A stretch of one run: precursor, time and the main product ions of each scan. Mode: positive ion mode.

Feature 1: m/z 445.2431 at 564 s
98.985 (39), 106.066 (37), 110.102 (36), 132.102 (48), 133.078 (55), 167.065 (45), 176.069 (39), 203.182 (46), 231.178 (41), 345.133 (48), 353.226 (59), 371.237 (28), 397.306 (45), 399.237 (107), 399.443 (28), 400.242 (48), 425.364 (37), 442.400 (30), 442.450 (52), 443.321 (148), 445.242 (999)

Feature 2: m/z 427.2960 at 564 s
90.974 (88), 152.087 (35), 175.112 (38), 197.185 (43), 221.115 (30), 283.136 (36), 303.232 (40), 310.363 (41), 314.280 (36), 319.297 (38), 327.072 (28), 367.239 (30), 424.430 (31), 424.488 (43), 425.279 (40), 425.362 (28), 427.302 (999)

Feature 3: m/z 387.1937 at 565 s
83.051 (176), 107.068 (127), 108.084 (151), 129.039 (163), 137.133 (121), 149.131 (200), 152.153 (230), 167.059 (151), 190.898 (176), 210.987 (115), 217.104 (133), 223.061 (109), 237.161 (109), 283.155 (139), 283.268 (145), 284.155 (133), 296.188 (133), 318.203 (194), 339.331 (284), 341.191 (248), 342.782 (188), 350.370 (103), 367.337 (127), 368.396 (406), 385.257 (999), 385.293 (363), 385.346 (805)

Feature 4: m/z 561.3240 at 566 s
99.080 (128), 108.088 (40), 124.086 (72), 128.068 (52), 183.086 (44), 185.117 (49), 281.294 (161), 282.279 (542), 294.254 (62), 299.308 (72), 309.327 (41), 310.312 (461), 327.339 (137), 399.226 (52), 407.459 (43), 457.868 (64), 458.272 (41), 472.936 (43), 475.308 (41), 515.313 (137), 517.959 (53), 535.556 (41), 558.803 (52), 559.317 (104), 559.381 (920), 559.515 (228), 559.562 (46), 561.327 (999)

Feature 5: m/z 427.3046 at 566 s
81.035 (78), 128.067 (39), 133.060 (42), 133.082 (41), 165.092 (166), 201.132 (46), 218.013 (33), 245.226 (44), 270.170 (66), 275.120 (33), 308.218 (31), 319.293 (39), 363.175 (55), 379.261 (61), 379.836 (39), 385.353 (74), 386.356 (52), 407.288 (39), 424.480 (59), 425.118 (37), 425.195 (33), 425.293 (87), 425.318 (116), 425.365 (33), 427.302 (999)

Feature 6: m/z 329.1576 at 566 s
98.984 (202), 113.988 (72), 149.033 (72), 191.179 (144), 232.885 (62), 248.865 (52), 263.892 (88), 282.277 (72), 283.139 (69), 286.315 (160), 288.273 (52), 308.886 (72), 310.307 (85), 327.136 (78), 327.203 (55), 329.160 (999)

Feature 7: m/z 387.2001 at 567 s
162.992 (32), 167.053 (35), 215.168 (35), 226.052 (31), 243.114 (22), 249.062 (50), 269.169 (28), 317.137 (39), 327.218 (31), 338.340 (26), 339.348 (28), 341.196 (66), 350.376 (22), 361.278 (28), 370.398 (23), 384.848 (22), 385.222 (40), 385.257 (200), 385.295 (97), 385.335 (26), 385.464 (51), 387.198 (999)

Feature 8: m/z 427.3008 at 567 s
131.037 (66), 173.097 (68), 181.087 (54), 199.136 (38), 212.181 (42), 233.125 (38), 247.963 (48), 275.104 (54), 297.267 (52), 311.288 (34), 387.268 (50), 424.287 (56), 424.495 (99), 425.326 (44), 425.375 (87), 425.416 (75), 427.305 (999)

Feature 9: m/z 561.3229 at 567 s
124.083 (168), 151.968 (106), 175.139 (102), 190.905 (96), 198.230 (68), 220.094 (54), 229.123 (52), 233.170 (76), 235.162 (72), 281.294 (202), 282.280 (885), 299.286 (68), 299.314 (74), 301.259 (54), 309.288 (54), 310.313 (695), 311.321 (56), 327.330 (52), 335.162 (62), 378.261 (52), 515.312 (278), 518.440 (68), 519.431 (82), 550.991 (68), 559.121 (64), 559.383 (845), 559.519 (160), 561.323 (999)

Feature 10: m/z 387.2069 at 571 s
80.944 (225), 122.028 (119), 137.133 (158), 178.082 (110), 181.053 (110), 247.247 (119), 283.155 (124), 338.130 (86), 339.237 (158), 339.323 (115), 341.193 (263), 342.771 (110), 368.384 (220), 368.419 (163), 385.222 (76), 385.263 (999)

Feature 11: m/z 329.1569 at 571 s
95.014 (69), 105.047 (119), 115.960 (72), 133.087 (97), 216.897 (53), 222.880 (53), 228.093 (72), 286.307 (72), 297.220 (57), 308.843 (60), 313.249 (60), 329.157 (999)

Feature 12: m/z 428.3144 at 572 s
83.086 (268), 90.974 (123), 97.103 (101), 165.090 (110), 166.095 (92), 167.069 (128), 190.091 (79), 193.086 (106), 205.124 (79), 207.102 (132), 214.151 (92), 237.228 (97), 265.169 (88), 283.108 (114), 297.143 (101), 336.335 (224), 337.341 (163), 397.119 (92), 403.380 (172), 408.381 (84), 410.428 (92), 428.308 (999)

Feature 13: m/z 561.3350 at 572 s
124.086 (42), 143.083 (36), 167.029 (38), 186.130 (44), 242.283 (32), 274.204 (33), 281.296 (114), 282.281 (532), 282.822 (35), 283.282 (32), 310.309 (267), 310.953 (32), 312.302 (54), 353.215 (38), 355.193 (44), 395.306 (99), 456.325 (64), 474.909 (35), 480.513 (32), 514.354 (33), 515.317 (39), 527.340 (44), 536.391 (39), 558.847 (46), 559.287 (75), 559.381 (999), 559.462 (38), 559.533 (153)

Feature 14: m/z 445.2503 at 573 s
109.103 (122), 159.969 (96), 165.088 (112), 169.103 (170), 191.128 (122), 208.039 (122), 218.880 (149), 303.223 (144), 311.298 (154), 331.141 (85), 341.199 (85), 371.236 (159), 399.239 (383), 400.237 (250), 401.228 (96), 404.079 (96), 439.414 (90), 443.194 (144), 443.294 (792), 443.330 (999), 443.380 (154), 443.420 (218)

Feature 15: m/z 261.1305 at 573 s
225.162 (60), 242.881 (68), 245.243 (101), 259.284 (68), 261.131 (999)

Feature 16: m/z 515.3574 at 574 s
84.041 (39), 98.986 (46), 117.089 (61), 180.872 (37), 204.177 (46), 220.101 (63), 230.148 (48), 244.216 (29), 256.259 (29), 260.128 (36), 283.265 (37), 290.823 (36), 293.206 (54), 297.874 (48), 306.836 (42), 347.191 (42), 355.110 (34), 398.255 (34), 411.306 (42), 415.038 (42), 431.215 (39), 435.371 (54), 495.327 (34), 512.254 (32), 512.482 (51), 513.342 (68), 513.496 (32), 515.353 (999)

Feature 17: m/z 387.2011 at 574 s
80.958 (42), 94.073 (29), 109.067 (32), 111.085 (53), 141.059 (23), 153.103 (35), 167.137 (24), 296.337 (36), 331.336 (22), 339.341 (24), 341.194 (83), 341.350 (32), 342.203 (27), 342.769 (26), 355.992 (47), 369.388 (21), 371.310 (28), 385.256 (308), 385.347 (31), 387.201 (999)

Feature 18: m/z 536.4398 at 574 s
85.104 (112), 119.091 (89), 145.098 (170), 157.101 (170), 175.164 (112), 187.159 (101), 199.075 (101), 211.154 (153), 225.158 (89), 239.176 (92), 255.211 (150), 257.869 (104), 281.298 (236), 282.278 (999), 283.282 (216), 299.307 (230), 300.308 (219), 344.253 (121), 371.118 (89), 475.285 (138), 518.413 (109), 518.556 (112), 519.525 (115), 533.330 (153), 533.420 (95), 534.395 (158), 534.554 (190), 536.434 (302)

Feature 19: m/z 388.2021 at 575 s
184.883 (80), 191.102 (133), 208.918 (115), 223.055 (89), 236.060 (71), 307.188 (75), 329.149 (84), 341.191 (360), 342.189 (71), 343.258 (102), 370.344 (71), 384.217 (84), 386.149 (93), 386.252 (75), 386.343 (129), 386.402 (258), 388.204 (999)

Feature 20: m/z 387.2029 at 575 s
87.046 (45), 132.040 (39), 172.897 (38), 176.117 (32), 220.864 (29), 251.928 (41), 283.149 (36), 326.958 (32), 337.883 (36), 338.381 (39), 339.347 (77), 339.378 (30), 341.192 (152), 368.399 (35), 369.222 (49), 371.232 (39), 385.237 (80), 385.263 (73), 387.199 (999)

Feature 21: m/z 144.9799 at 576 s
101.068 (48), 118.084 (45), 121.966 (999), 123.964 (167), 131.963 (107), 144.982 (105)

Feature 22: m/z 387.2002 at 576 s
136.124 (52), 143.960 (28), 168.074 (49), 176.170 (56), 177.154 (40), 178.165 (42), 180.865 (40), 255.104 (37), 283.144 (40), 283.254 (63), 302.055 (45), 325.336 (44), 339.344 (52), 341.191 (130), 342.185 (40), 385.256 (308), 385.345 (66), 387.200 (999)

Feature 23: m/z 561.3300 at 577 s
101.041 (34), 115.072 (32), 117.090 (39), 124.085 (37), 133.978 (34), 190.912 (60), 259.209 (50), 272.151 (30), 281.296 (80), 282.279 (205), 293.285 (40), 299.307 (30), 309.324 (36), 310.319 (105), 311.288 (36), 393.184 (36), 457.264 (59), 457.288 (76), 483.292 (30), 515.264 (47), 516.330 (34), 541.375 (39), 549.037 (34), 558.405 (36), 558.761 (32), 559.378 (999), 559.518 (212), 561.325 (757)

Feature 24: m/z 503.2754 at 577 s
99.082 (75), 105.071 (69), 119.089 (47), 190.896 (56), 191.146 (34), 207.090 (58), 256.259 (43), 280.821 (34), 284.163 (34), 333.188 (75), 344.162 (39), 366.245 (39), 400.239 (54), 457.275 (99), 458.288 (60), 459.369 (39), 477.293 (54), 484.443 (34), 500.492 (34), 501.337 (133), 501.440 (64), 501.504 (86), 501.544 (71), 503.283 (999)

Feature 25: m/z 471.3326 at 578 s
142.127 (30), 188.042 (40), 197.118 (38), 203.106 (54), 206.782 (71), 208.082 (44), 224.233 (40), 229.207 (28), 258.245 (44), 294.238 (33), 304.990 (33), 307.113 (33), 329.192 (28), 333.207 (27), 380.327 (47), 407.101 (40), 410.191 (33), 413.322 (33), 414.005 (30), 451.313 (70), 468.450 (79), 468.534 (85), 469.155 (32), 469.445 (52), 471.333 (999)

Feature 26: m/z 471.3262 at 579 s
85.994 (93), 127.149 (91), 169.044 (37), 173.094 (70), 177.161 (56), 189.075 (63), 218.187 (58), 286.826 (47), 348.257 (44), 357.154 (98), 424.409 (49), 426.960 (58), 441.209 (44), 468.253 (68), 468.431 (40), 468.562 (51), 469.178 (58), 469.199 (65), 469.333 (47), 469.447 (42), 469.564 (68), 471.329 (999)

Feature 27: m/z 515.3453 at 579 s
84.045 (457), 84.081 (542), 101.076 (542), 116.999 (576), 176.139 (406), 181.049 (373), 181.950 (406), 189.130 (356), 190.906 (864), 191.048 (474), 210.919 (457), 211.027 (305), 241.062 (457), 254.092 (440), 291.182 (406), 299.064 (322), 319.145 (305), 443.390 (389), 458.335 (542), 463.175 (322), 464.518 (373), 471.812 (491), 485.400 (373), 498.413 (542), 499.361 (406), 512.447 (322), 512.510 (999), 513.297 (373)

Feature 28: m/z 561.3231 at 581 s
124.090 (90), 183.057 (55), 208.917 (32), 282.239 (57), 282.284 (243), 283.156 (50), 283.283 (40), 294.278 (62), 299.301 (73), 310.280 (57), 310.310 (305), 319.203 (48), 327.341 (52), 353.265 (33), 357.299 (73), 457.275 (67), 458.285 (42), 469.314 (47), 473.269 (37), 515.315 (83), 516.334 (33), 540.899 (48), 546.548 (62), 557.345 (53), 557.894 (35), 559.377 (999), 559.526 (258), 561.323 (813)

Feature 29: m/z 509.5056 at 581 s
156.094 (29), 157.122 (65), 172.970 (26), 177.167 (27), 198.012 (30), 200.175 (25), 204.013 (28), 225.230 (42), 226.217 (53), 251.106 (36), 253.268 (121), 254.247 (620), 255.249 (55), 256.263 (41), 271.277 (153), 272.238 (26), 272.280 (43), 281.299 (154), 282.179 (31), 282.279 (475), 283.282 (63), 284.290 (52), 299.303 (144), 311.308 (52), 489.781 (27), 506.537 (52), 507.291 (44), 509.508 (999)

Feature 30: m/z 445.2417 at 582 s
137.094 (42), 140.044 (43), 166.121 (45), 167.035 (47), 185.132 (40), 261.147 (58), 284.818 (76), 299.148 (45), 309.201 (49), 329.951 (74), 341.185 (38), 372.328 (34), 388.324 (52), 399.237 (134), 400.390 (31), 429.191 (47), 429.232 (62), 442.438 (83), 443.238 (63), 443.328 (396), 445.243 (999)

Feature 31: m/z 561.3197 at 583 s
87.036 (44), 147.117 (27), 162.040 (36), 166.090 (39), 181.182 (36), 206.878 (27), 250.155 (28), 282.280 (178), 299.312 (43), 309.323 (57), 310.312 (149), 326.879 (27), 397.204 (41), 458.306 (51), 503.330 (33), 513.380 (33), 515.237 (29), 515.320 (75), 518.946 (28), 536.865 (44), 552.723 (37), 557.719 (33), 558.319 (40), 558.967 (37), 559.184 (43), 559.382 (644), 559.517 (297), 561.323 (999)

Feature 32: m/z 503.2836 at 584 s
95.085 (34), 121.105 (48), 145.105 (61), 168.081 (111), 209.000 (34), 237.235 (38), 254.218 (59), 285.799 (59), 291.287 (38), 295.196 (76), 393.157 (44), 415.259 (69), 421.823 (50), 437.154 (50), 437.199 (42), 439.195 (44), 457.283 (267), 459.284 (44), 485.374 (52), 487.423 (36), 500.294 (34), 501.282 (107), 501.372 (103), 501.515 (103), 503.282 (999)

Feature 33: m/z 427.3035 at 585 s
165.054 (49), 165.083 (57), 227.073 (85), 261.087 (49), 367.167 (42), 384.010 (47), 392.238 (36), 425.363 (45), 427.304 (999)

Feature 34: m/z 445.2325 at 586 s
107.968 (346), 133.088 (207), 164.069 (169), 165.093 (354), 167.029 (184), 185.088 (146), 186.815 (238), 203.182 (269), 249.241 (207), 275.008 (138), 275.148 (200), 308.904 (177), 309.200 (154), 341.197 (230), 354.228 (177), 385.109 (154), 385.265 (238), 387.147 (192), 399.234 (515), 404.981 (169), 437.983 (261), 441.294 (323), 442.319 (230), 442.445 (469), 443.132 (207), 443.290 (830), 443.328 (999), 443.430 (223)

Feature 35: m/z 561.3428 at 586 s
87.046 (92), 103.034 (88), 115.077 (32), 124.084 (34), 144.064 (43), 175.134 (42), 190.904 (34), 226.109 (35), 267.116 (31), 280.305 (49), 282.276 (100), 299.290 (32), 309.332 (71), 310.320 (49), 328.839 (34), 364.259 (51), 411.271 (65), 445.258 (43), 473.272 (40), 476.369 (42), 515.268 (32), 515.337 (34), 519.552 (43), 558.174 (34), 559.138 (32), 559.173 (54), 559.384 (999), 559.516 (310)

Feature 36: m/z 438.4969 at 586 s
80.972 (91), 87.042 (411), 98.985 (999), 100.986 (134), 119.000 (96), 156.172 (120), 158.937 (134), 177.164 (100), 203.125 (91), 218.184 (120), 239.163 (76), 267.169 (105), 268.177 (225), 269.097 (143), 285.275 (134), 295.210 (120), 319.181 (86), 328.098 (120), 343.207 (120), 370.992 (91), 377.154 (86), 378.268 (96), 378.998 (76), 436.280 (86), 436.400 (134), 436.903 (143)

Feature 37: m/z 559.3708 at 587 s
87.030 (469), 117.088 (578), 124.084 (385), 140.069 (433), 145.087 (349), 147.114 (277), 182.876 (277), 214.157 (458), 253.135 (241), 283.263 (253), 312.297 (518), 320.212 (241), 358.131 (241), 372.117 (265), 421.227 (301), 437.224 (289), 457.276 (999), 469.320 (241), 497.827 (289), 515.275 (325), 515.318 (458), 516.318 (578), 535.870 (542), 556.346 (674), 556.464 (349), 556.533 (277), 557.377 (313), 557.526 (253)

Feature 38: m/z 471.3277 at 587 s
80.949 (45), 89.056 (39), 178.144 (35), 203.052 (53), 243.087 (35), 298.702 (39), 345.104 (34), 425.976 (37), 453.366 (29), 468.544 (60), 469.208 (26), 469.270 (32), 469.310 (26), 469.361 (43), 471.330 (999)

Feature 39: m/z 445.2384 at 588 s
179.065 (29), 184.070 (31), 218.003 (33), 226.054 (26), 241.111 (30), 277.071 (18), 311.190 (19), 341.189 (22), 353.229 (23), 359.056 (26), 360.022 (36), 380.992 (27), 399.245 (56), 428.425 (23), 429.270 (34), 430.098 (26), 443.270 (42), 443.335 (131), 445.241 (999)

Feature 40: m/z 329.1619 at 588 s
177.067 (64), 207.123 (67), 211.142 (119), 257.302 (61), 275.279 (84), 283.148 (186), 284.162 (74), 305.963 (87), 327.152 (87), 327.279 (132), 329.160 (999)

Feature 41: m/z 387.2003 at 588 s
177.119 (38), 210.080 (56), 279.085 (45), 295.190 (53), 309.201 (42), 338.346 (31), 368.401 (49), 371.217 (44), 382.919 (29), 385.261 (183), 387.198 (999)

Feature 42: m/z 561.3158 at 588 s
87.044 (49), 90.976 (44), 101.097 (53), 140.046 (40), 172.115 (57), 185.082 (61), 185.101 (82), 258.194 (40), 281.295 (45), 282.277 (99), 301.257 (47), 310.309 (191), 315.190 (42), 317.254 (49), 357.213 (40), 361.372 (42), 452.973 (59), 457.297 (78), 473.260 (49), 475.396 (40), 513.233 (51), 515.307 (47), 515.450 (47), 516.321 (99), 558.112 (55), 559.286 (42), 559.385 (999), 559.516 (250)

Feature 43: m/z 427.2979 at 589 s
190.972 (50), 191.106 (48), 196.973 (43), 206.103 (60), 217.147 (41), 237.153 (65), 251.153 (74), 253.187 (98), 358.133 (38), 379.301 (72), 383.220 (41), 384.990 (57), 425.214 (41), 425.281 (96), 425.320 (55), 427.303 (999)

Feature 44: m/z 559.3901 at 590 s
80.023 (42), 87.047 (76), 121.062 (49), 124.081 (40), 139.109 (62), 175.136 (47), 187.152 (49), 190.903 (84), 199.044 (44), 226.121 (40), 275.124 (51), 283.155 (47), 309.285 (42), 367.185 (47), 372.095 (40), 410.263 (42), 413.367 (42), 470.318 (56), 497.393 (44), 515.316 (211), 518.469 (47), 539.256 (44), 556.355 (56), 556.434 (89), 557.216 (69), 557.366 (47), 557.404 (58), 559.384 (999)

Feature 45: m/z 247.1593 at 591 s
124.086 (999), 148.089 (53), 247.163 (156)

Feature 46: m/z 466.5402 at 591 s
85.097 (78), 89.070 (63), 98.981 (110), 155.051 (41), 163.149 (42), 210.031 (29), 224.060 (34), 242.292 (41), 249.157 (83), 267.131 (42), 283.185 (35), 364.125 (35), 385.293 (29), 407.284 (34), 421.353 (35), 424.458 (41), 463.307 (41), 463.658 (41), 464.245 (39), 464.462 (27), 464.490 (35), 464.528 (27), 464.666 (34), 466.535 (999)

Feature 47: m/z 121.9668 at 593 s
121.090 (74), 121.967 (999), 122.063 (74), 122.095 (138)

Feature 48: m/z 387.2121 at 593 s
115.072 (113), 121.104 (124), 184.887 (152), 216.924 (90), 238.857 (107), 251.203 (113), 299.143 (147), 339.347 (299), 341.197 (846), 342.195 (102), 362.867 (107), 368.386 (429), 369.378 (113), 371.228 (102), 382.731 (169), 385.176 (96), 385.253 (999), 385.346 (96)

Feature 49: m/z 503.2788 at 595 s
168.039 (49), 198.131 (51), 202.901 (37), 206.879 (37), 214.133 (75), 218.936 (31), 249.874 (35), 262.223 (47), 311.304 (45), 330.187 (59), 341.210 (55), 426.141 (49), 437.199 (37), 457.274 (39), 484.373 (43), 500.229 (43), 501.273 (53), 501.337 (199), 501.381 (51), 501.503 (77), 503.283 (999)

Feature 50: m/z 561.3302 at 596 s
124.055 (42), 193.107 (38), 208.063 (51), 282.269 (53), 283.268 (38), 299.146 (42), 299.306 (38), 309.333 (62), 310.313 (67), 327.325 (49), 393.979 (44), 415.224 (40), 444.327 (40), 445.269 (42), 457.277 (47), 483.334 (42), 497.120 (51), 515.323 (187), 518.016 (47), 518.843 (44), 539.051 (44), 539.222 (44), 541.400 (51), 559.232 (76), 559.289 (40), 559.379 (999), 559.515 (292), 561.324 (999)

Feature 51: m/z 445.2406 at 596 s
107.967 (48), 131.080 (39), 154.921 (37), 166.095 (45), 295.191 (35), 341.193 (61), 359.026 (47), 361.034 (35), 399.233 (110), 443.201 (47), 443.302 (208), 443.338 (149), 445.242 (999)

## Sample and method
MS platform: maXis
Study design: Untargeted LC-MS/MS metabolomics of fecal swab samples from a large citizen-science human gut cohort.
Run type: blank
Title: AmericanGut3K dataset
